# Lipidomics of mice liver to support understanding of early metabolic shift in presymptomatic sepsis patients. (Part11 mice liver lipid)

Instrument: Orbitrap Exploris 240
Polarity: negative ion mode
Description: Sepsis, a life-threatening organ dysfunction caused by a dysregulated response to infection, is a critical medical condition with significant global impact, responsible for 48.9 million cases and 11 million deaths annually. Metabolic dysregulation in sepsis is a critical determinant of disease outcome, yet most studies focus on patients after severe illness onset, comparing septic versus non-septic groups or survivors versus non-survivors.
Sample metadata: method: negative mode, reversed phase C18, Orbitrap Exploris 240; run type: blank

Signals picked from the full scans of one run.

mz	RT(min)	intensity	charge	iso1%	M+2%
440.909	0.07	3.2e4	-	-	-
200.920	0.17	2.8e4	-	-	-
790.722	0.18	4.1e4	-	-	-
419.896	0.20	3.0e4	-	-	-
868.669	0.21	2.7e4	-	-	-
222.899	0.21	2.6e4	-	-	-
634.763	0.22	2.6e4	-	-	-
256.946	0.22	2.6e4	-	-	-
692.775	0.24	3.1e4	-	-	-
420.892	0.25	2.7e4	-	-	-
720.792	0.26	3.5e4	-	-	-
778.747	0.27	3.2e4	-	-	-
633.821	0.29	3.1e4	-	-	-
222.028	0.29	2.9e4	-	-	-
391.031	0.30	2.8e4	-	-	-
246.852	0.30	2.6e4	-	-	-
634.820	0.35	3.0e4	-	-	-
300.003	0.36	2.9e4	-	-	-
565.833	0.37	2.8e4	-	-	-
790.782	0.37	2.7e4	-	-	-
764.778	0.39	3.0e4	-	-	-
426.840	0.39	2.6e4	-	-	-
566.775	0.40	3.0e4	-	-	-
910.720	0.41	3.5e4	-	-	-
582.804	0.43	2.9e4	-	-	-
373.904	0.43	2.6e4	-	-	-
634.762	0.44	2.7e4	-	-	-
582.821	0.45	2.7e4	-	-	-
814.785	0.47	2.6e4	-	-	-
365.883	0.50	3.2e4	-	-	-
660.824	0.50	2.6e4	-	-	-
243.947	0.51	2.6e4	-	-	-
299.866	0.54	8.0e4	-	-	-
261.892	0.54	7.7e4	-	-	-
223.840	0.54	7.7e4	-	-	-
297.869	0.54	7.7e4	-	-	-
217.865	0.54	7.5e4	-	-	-
311.875	0.54	7.5e4	-	-	-
263.889	0.54	4.7e4	-	-	-
231.917	0.54	4.6e4	-	-	-
